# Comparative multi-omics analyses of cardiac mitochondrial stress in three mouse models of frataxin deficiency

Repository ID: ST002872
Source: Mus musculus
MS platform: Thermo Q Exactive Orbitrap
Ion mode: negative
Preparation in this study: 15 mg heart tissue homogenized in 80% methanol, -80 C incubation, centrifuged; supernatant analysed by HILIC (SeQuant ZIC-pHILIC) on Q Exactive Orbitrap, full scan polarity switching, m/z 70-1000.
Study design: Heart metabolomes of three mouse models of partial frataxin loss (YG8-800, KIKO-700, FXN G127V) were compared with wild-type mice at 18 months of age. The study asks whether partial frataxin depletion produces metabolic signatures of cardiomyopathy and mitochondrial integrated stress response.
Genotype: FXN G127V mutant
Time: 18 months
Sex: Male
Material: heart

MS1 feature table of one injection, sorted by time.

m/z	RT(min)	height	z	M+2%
138.028	7.59	1.7e4	-	-
83.014	7.59	1.6e4	-	-
187.010	7.61	3.2e4	-	-
305.023	7.61	3.1e4	-	-
217.014	7.61	1.6e4	-	-
115.023	7.61	1.5e4	-	-
263.013	7.61	1.4e4	-	-
109.034	7.61	1.3e4	-	-
146.054	7.61	1.2e4	-	-
374.992	7.63	6.3e4	-	-
463.012	7.63	2.9e4	-	-
203.029	7.63	2.4e4	-	-
177.048	7.63	1.9e4	-	-
125.900	7.63	1.8e4	-	-
166.025	7.63	1.3e4	-	-
138.067	7.63	1.3e4	-	-
365.031	7.65	6.3e4	1	-
441.017	7.65	4.7e4	1	-
456.995	7.65	3.8e4	-	-
523.020	7.65	3.6e4	-	-
538.998	7.65	1.9e4	-	-
360.016	7.65	1.9e4	-	-
286.003	7.65	1.5e4	-	-
213.186	7.65	1.2e4	-	-
219.007	7.67	2.7e4	-	-
258.984	7.67	2.0e4	-	-
187.072	7.67	1.4e4	-	-
144.992	7.67	1.3e4	-	-
92.928	7.67	1.1e4	-	-
174.019	7.67	1.1e4	-	-
112.988	7.70	7.0e4	-	-
255.019	7.70	5.2e4	-	-
244.985	7.70	1.6e4	-	-
153.067	7.70	1.6e4	-	-
100.012	7.70	1.4e4	-	-
199.134	7.70	1.2e4	-	-
106.041	7.70	1.2e4	-	-
134.895	7.72	1.0e5	-	-
185.043	7.72	9.1e4	-	-
109.001	7.72	3.0e4	-	-
